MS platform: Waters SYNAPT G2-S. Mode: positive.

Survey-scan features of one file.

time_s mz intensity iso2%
259 123.043 7.5e2 -
259 479.186 6.4e2 -
259 185.131 6.2e2 -
259 175.073 4.9e2 -
259 131.950 4.8e2 -
259 152.061 4.7e2 -
262 199.020 2.1e3 -
262 201.126 2.1e3 -
262 145.101 2.1e3 -
262 171.079 2.0e3 -
262 460.108 1.9e3 -
262 119.085 1.8e3 -
262 132.081 1.7e3 -
262 131.085 1.7e3 -
262 147.116 1.7e3 -
262 407.104 1.5e3 -
262 137.132 1.5e3 -
262 175.111 1.5e3 -
262 189.126 1.3e3 -
262 217.085 1.3e3 -
262 203.068 1.3e3 -
262 181.121 1.3e3 -
262 109.101 1.2e3 -
262 209.114 1.2e3 -
262 145.063 1.1e3 -
262 175.147 1.1e3 -
262 351.139 1.1e3 -
262 213.126 9.5e2 -
262 339.175 9.0e2 -
262 232.994 8.8e2 -
262 159.079 8.5e2 -
262 187.074 8.4e2 -
262 207.136 7.5e2 -
262 201.089 6.2e2 -
262 154.965 5.6e2 -
262 217.029 4.9e2 -
262 281.134 4.9e2 -
267 195.137 1.6e3 -
267 159.956 1.1e3 -
267 211.131 9.5e2 -
